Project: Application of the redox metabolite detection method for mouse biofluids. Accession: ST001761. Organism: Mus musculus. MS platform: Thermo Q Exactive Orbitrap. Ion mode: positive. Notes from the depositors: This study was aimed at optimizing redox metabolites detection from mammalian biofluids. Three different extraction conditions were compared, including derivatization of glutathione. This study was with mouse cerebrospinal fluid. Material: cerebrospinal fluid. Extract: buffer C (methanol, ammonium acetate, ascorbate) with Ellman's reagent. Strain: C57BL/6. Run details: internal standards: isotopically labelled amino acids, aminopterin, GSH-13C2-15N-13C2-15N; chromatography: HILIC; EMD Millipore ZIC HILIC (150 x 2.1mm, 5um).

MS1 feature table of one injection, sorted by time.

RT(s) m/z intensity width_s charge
293 346.310 3.0e4 58 -
293 821.740 2.8e4 7 -
293 527.434 2.3e4 10 -
295 141.066 5.3e4 28 -
295 140.079 4.7e4 22 -
295 415.098 4.2e4 15 -
295 154.097 3.6e4 27 -
295 214.253 3.4e4 207 -
295 101.060 3.2e4 44 -
295 188.129 3.1e4 77 -
295 175.116 3.0e4 10 -
295 242.284 2.8e4 41 -
295 178.118 2.6e4 13 -
295 193.122 2.6e4 7 -
295 125.107 2.4e4 16 -
296 475.952 4.0e4 100 -
296 185.117 2.9e4 28 -
296 372.319 2.2e4 12 -
296 405.299 2.0e4 29 -
298 158.090 3.8e4 19 -
298 220.182 3.6e4 96 -
298 131.085 3.0e4 16 -
298 572.084 2.4e4 18 -
298 91.054 2.4e4 43 -
299 849.771 3.5e4 74 -
299 169.085 3.0e4 12 -
299 766.689 2.6e4 33 -
299 125.096 2.5e4 10 -
299 759.220 2.3e4 12 -
299 168.138 2.2e4 18 -
299 79.021 2.2e4 22 -
301 111.081 7.7e4 22 -
301 229.154 3.9e4 21 -
301 118.086 3.4e4 37 -
301 172.141 2.6e4 112 -
301 191.111 2.5e4 46 -
301 90.091 2.4e4 31 -
301 128.070 2.2e4 12 -
301 127.075 2.1e4 12 -
301 72.081 2.0e4 18 -
302 173.165 6.1e4 218 -
302 400.254 4.4e4 241 -
302 535.265 4.0e4 71 -
302 496.420 2.6e4 68 -
302 138.091 2.6e4 31 -
302 332.999 2.6e4 79 -
302 185.154 2.5e4 67 -
302 417.238 2.5e4 52 -
302 256.175 2.5e4 22 -
304 904.829 8.3e4 80 -
304 656.581 5.2e4 102 -
304 301.139 4.2e4 19 -
304 448.349 3.9e4 56 -
304 355.116 3.8e4 154 -
304 808.736 3.2e4 77 -
304 191.128 2.2e4 12 -
304 709.491 2.0e4 7 -
304 710.628 2.0e4 12 -
305 308.117 3.5e4 43 -
305 102.055 2.2e4 43 -
305 230.175 2.1e4 12 -
305 126.091 2.1e4 10 -
307 322.295 5.9e4 222 -
307 684.612 3.9e4 157 -
307 306.300 2.8e4 50 -
307 445.120 2.5e4 34 -
307 127.112 2.3e4 44 -
307 626.534 2.0e4 10 -
307 395.356 1.9e4 16 -
308 600.519 6.8e4 113 1
308 143.154 5.8e4 50 -
308 241.128 3.4e4 15 -
308 906.842 3.2e4 81 -
308 300.201 2.5e4 34 -
308 657.585 2.1e4 46 -
310 930.847 7.4e4 80 1
310 206.067 3.7e4 362 -
310 143.107 3.2e4 60 -
310 408.971 2.8e4 38 -
310 293.174 2.7e4 19 -
310 278.268 2.7e4 10 -
310 158.190 2.4e4 24 -
311 159.157 3.5e4 248 -
311 352.123 2.7e4 40 -
311 378.968 2.3e4 7 -
311 123.080 2.2e4 15 -
312 169.170 4.1e4 100 -
312 154.086 2.8e4 22 -
312 473.102 2.8e4 60 -
312 142.086 2.7e4 22 -
312 838.782 2.5e4 19 -
315 182.103 4.4e4 21 -
315 804.942 4.0e4 22 -
315 439.381 2.9e4 46 -
315 189.148 2.4e4 67 -
315 374.105 2.4e4 33 -
315 372.318 2.2e4 27 -
315 304.204 2.0e4 10 -
317 364.341 4.5e4 56 -
317 159.149 3.8e4 183 -
317 489.360 3.5e4 87 -
317 116.107 2.5e4 27 -
318 173.119 3.2e4 64 -
318 654.565 3.0e4 42 -
318 185.165 3.0e4 31 -
318 196.126 2.2e4 50 -
318 200.201 2.2e4 16 -
318 155.081 2.1e4 43 -
320 112.050 8.3e4 18 -
320 159.028 6.7e4 21 -
320 305.303 3.3e4 77 -
320 839.913 3.3e4 81 -
320 273.253 2.9e4 121 -
320 854.885 2.8e4 67 -
320 212.164 2.4e4 18 -
320 74.060 2.0e4 22 -
321 193.159 2.4e4 22 -
321 180.159 2.4e4 22 -
321 834.752 2.3e4 22 -
323 284.331 3.3e4 75 -
323 853.889 2.7e4 67 -
323 127.112 1.8e4 10 -
324 460.269 8.5e4 99 -
324 580.322 5.5e4 109 -
324 518.432 5.3e4 95 -
324 493.408 3.8e4 87 -
324 444.308 3.2e4 30 -
324 337.144 2.5e4 21 -
324 123.080 2.5e4 34 -
324 317.149 2.2e4 13 -
324 796.736 2.0e4 31 -
324 251.070 1.9e4 16 -
326 364.136 3.7e4 220 -
326 138.091 2.7e4 45 -
326 118.086 2.6e4 16 -
326 616.477 2.4e4 16 -
326 153.127 2.4e4 53 -
326 284.294 2.2e4 12 -
326 111.117 2.1e4 34 -
326 112.039 2.1e4 10 -
326 685.615 2.1e4 19 -
327 111.055 5.0e4 21 -
327 129.066 4.8e4 27 -
327 405.299 2.7e4 15 -
327 322.258 2.5e4 18 -
329 846.903 2.0e4 10 -
329 203.143 1.9e4 7 -
330 129.105 6.3e4 15 -
330 456.917 3.8e4 53 -
330 117.139 3.7e4 25 -
330 160.120 2.6e4 80 -
330 118.068 2.5e4 30 -
330 166.107 2.5e4 19 -
330 115.075 2.3e4 45 -
330 126.091 2.3e4 13 -
330 141.139 2.1e4 24 -
330 461.272 1.9e4 9 -
332 358.201 3.2e4 135 -
332 852.796 2.7e4 7 -
332 422.383 2.7e4 92 -
332 171.076 2.6e4 30 -
332 120.102 2.2e4 9 -
333 449.293 3.0e4 68 -
333 121.072 2.3e4 7 -
335 852.887 7.4e4 76 -
335 229.199 2.4e4 30 -
335 279.180 1.9e4 22 -
335 338.341 1.7e4 24 -
336 149.013 2.7e4 42 -
336 165.062 2.2e4 15 -
336 157.122 1.7e4 9 -
338 86.096 7.3e4 22 -
338 138.116 6.6e4 22 -
338 685.202 2.8e4 43 -
338 226.097 2.8e4 111 -
338 159.076 2.5e4 18 -
338 631.051 2.4e4 59 -
338 236.113 2.2e4 46 -
338 540.447 2.0e4 19 -
338 122.096 1.9e4 21 -
339 250.051 3.3e4 24 -
339 72.081 2.5e4 34 -
339 185.117 2.2e4 30 -
339 177.112 1.9e4 39 -
341 197.154 2.9e4 44 -
341 180.110 2.5e4 19 -
341 239.128 2.2e4 19 -
341 191.128 2.1e4 36 -
341 194.154 1.7e4 10 -
342 932.858 3.2e4 75 -
342 362.211 2.7e4 13 -
342 682.596 2.4e4 13 -
342 75.093 2.0e4 9 -
344 416.373 7.1e4 187 -
344 76.076 5.2e4 16 -
344 628.550 5.0e4 21 -
344 616.477 3.2e4 10 -
344 510.311 3.1e4 50 -
344 280.104 2.9e4 59 -
344 665.465 2.7e4 42 -
344 154.086 2.7e4 91 -
344 200.201 2.7e4 28 -
344 332.005 2.6e4 34 -
344 109.101 2.5e4 68 -
344 139.075 2.4e4 62 -
344 810.752 2.2e4 13 -
344 181.122 2.1e4 31 -
344 384.253 1.8e4 7 -
344 480.234 1.7e4 12 -
345 372.065 4.7e4 164 -
345 275.087 2.9e4 18 -
345 417.238 2.6e4 10 -
345 193.002 2.1e4 16 -
345 131.118 2.0e4 9 -
345 864.797 2.0e4 9 -
345 116.107 1.9e4 13 -
345 272.258 1.7e4 37 -
347 101.060 2.4e4 9 -
347 340.267 2.2e4 21 -
347 686.200 2.1e4 30 -
348 235.154 2.1e4 30 -
348 626.534 1.9e4 18 -
350 205.126 4.6e4 21 -
350 846.903 2.8e4 10 -
350 128.953 2.7e4 18 -
350 254.175 2.4e4 12 -
350 127.112 2.3e4 13 -
350 317.149 2.1e4 15 -
350 314.146 2.0e4 22 -
351 337.031 3.3e4 12 -
351 527.434 3.1e4 48 -
351 333.299 3.0e4 175 -
351 169.086 2.8e4 52 -
351 144.175 2.8e4 25 -
351 830.900 2.6e4 10 -
351 445.119 2.6e4 13 -
351 473.102 2.5e4 25 -
351 256.175 2.4e4 111 -
351 166.107 2.3e4 12 -
351 461.272 2.2e4 18 -
351 300.201 2.1e4 40 -
351 183.149 2.1e4 7 -
351 131.085 2.1e4 25 -
353 213.196 3.4e4 19 -
353 230.175 2.1e4 39 -
354 858.896 6.4e4 56 -
354 242.284 2.1e4 52 -
355 284.331 3.2e4 19 -
355 220.177 3.0e4 238 -
355 205.137 2.7e4 39 -
355 126.091 2.0e4 7 -
355 305.171 1.9e4 15 -
355 238.180 1.8e4 10 -
357 127.073 3.8e4 33 -
357 665.465 3.3e4 18 -
357 658.509 3.2e4 63 -
357 172.141 2.7e4 30 -
357 175.071 2.4e4 19 -
358 269.088 8.7e4 22 -
358 159.100 2.7e4 15 -
358 278.268 2.6e4 46 -
358 193.159 2.5e4 28 -
358 796.540 1.9e4 16 -
360 630.048 8.2e4 89 -
360 291.069 7.7e4 22 -
360 183.101 2.8e4 109 -
360 322.258 2.7e4 43 -
360 600.467 2.5e4 59 -
360 439.381 1.9e4 16 -
361 356.221 2.0e4 15 -
363 145.170 4.3e4 101 -
363 846.904 3.8e4 9 -
363 736.943 2.9e4 27 -
363 280.162 2.7e4 34 -
364 224.083 8.7e4 15 -
364 221.110 6.1e4 13 -
364 452.928 4.6e4 7 -
364 242.075 3.8e4 16 -
364 421.960 3.6e4 10 -
364 167.154 3.2e4 42 -
364 142.086 2.8e4 27 -
364 109.101 2.6e4 7 -
364 443.040 2.2e4 9 -
364 483.408 2.2e4 16 -
364 193.122 1.8e4 6 -
366 237.196 8.0e4 185 -
366 240.180 2.5e4 48 -
366 158.012 2.4e4 13 -
366 329.159 2.4e4 21 -
366 231.097 2.3e4 7 -
367 632.969 4.1e4 30 -
367 859.897 2.8e4 49 -
367 405.300 2.2e4 40 -
367 170.117 2.1e4 36 -
367 392.011 2.1e4 18 -
367 158.190 2.0e4 10 -
367 74.060 1.9e4 12 -
369 410.073 3.6e4 30 -
369 354.123 2.7e4 12 -
369 444.308 2.3e4 9 -
369 222.055 2.3e4 9 -
370 133.072 4.4e4 18 -
370 173.153 3.5e4 24 -
370 279.046 2.9e4 13 -
372 396.967 2.3e4 21 -
373 155.054 8.2e4 18 -
373 197.165 2.9e4 15 -
373 165.087 2.5e4 9 -
373 172.141 2.3e4 12 -
373 222.112 2.3e4 12 -
373 168.149 1.8e4 10 -
375 784.958 9.5e4 13 1
375 140.002 6.6e4 21 -
375 134.117 4.1e4 25 -
375 116.107 3.8e4 49 -
375 142.035 3.5e4 25 -
375 759.220 2.7e4 67 -
375 221.074 2.0e4 12 -
376 219.097 1.0e5 9 -
376 168.011 9.3e4 9 -
376 528.998 7.5e4 12 -
376 198.087 4.9e4 9 -
376 602.996 4.1e4 12 -
376 128.071 3.6e4 7 -
376 685.202 3.3e4 36 -
376 168.138 2.8e4 30 -
376 252.123 2.8e4 25 -
376 180.159 2.2e4 18 -
376 144.102 2.2e4 13 -
376 175.112 2.1e4 12 -
378 754.983 9.2e4 6 -
378 412.063 6.9e4 9 -
378 413.141 5.2e4 7 -
378 129.139 3.8e4 51 -
378 237.169 3.0e4 145 -
378 118.068 2.4e4 19 -
378 189.148 2.4e4 12 -
378 250.051 2.4e4 33 -
378 118.065 2.3e4 30 -
378 200.201 2.2e4 37 -
378 72.081 2.1e4 13 -
379 230.066 7.9e4 7 -
379 354.038 7.4e4 10 -
379 140.044 6.7e4 9 -
379 559.997 6.2e4 6 -
379 229.081 5.8e4 6 -
379 201.087 4.4e4 18 -
379 157.071 3.7e4 12 -
379 257.076 3.6e4 15 -
379 166.071 3.3e4 66 -
379 510.311 2.9e4 40 -
379 127.050 2.8e4 10 -
379 115.075 2.3e4 15 -
381 104.053 8.8e4 7 -
381 171.076 4.0e4 13 -
381 202.071 3.2e4 25 -
381 155.075 3.0e4 9 -
381 317.149 2.5e4 72 -
381 91.054 2.1e4 15 -
381 131.086 2.0e4 12 -
382 194.048 7.6e4 8 -
382 234.144 6.3e4 9 -
382 337.031 5.1e4 12 -
382 162.112 4.9e4 19 -
382 84.044 2.7e4 13 -
382 191.128 2.5e4 15 -
384 129.066 4.5e4 13 -
384 176.038 4.3e4 9 -
384 422.337 3.4e4 162 -
384 143.081 2.9e4 15 -
384 174.112 2.0e4 21 -
385 154.050 3.2e4 36 -
385 217.107 2.6e4 43 -
385 346.310 2.6e4 18 -
385 848.766 2.5e4 27 -
385 550.216 2.4e4 16 -
387 566.941 7.8e4 12 -
387 318.950 6.0e4 9 3
387 431.384 5.9e4 186 -
387 601.522 2.5e4 65 -
387 425.364 2.3e4 41 -
387 150.128 2.0e4 21 -
388 612.999 6.5e4 16 -
388 125.107 2.9e4 36 -
388 214.191 2.7e4 54 -
388 230.175 2.4e4 12 -
388 199.063 2.2e4 7 -
388 75.093 2.0e4 16 -
388 180.102 1.8e4 7 -
390 384.978 6.8e4 10 -
390 155.154 6.4e4 30 -
390 121.040 5.9e4 36 -
390 245.096 3.4e4 15 -
390 103.956 3.3e4 93 -
390 277.237 2.7e4 22 -
390 278.268 2.6e4 18 -
391 435.300 6.3e4 68 -
391 566.034 3.9e4 9 -
391 270.217 2.7e4 12 -
391 193.122 2.5e4 21 -
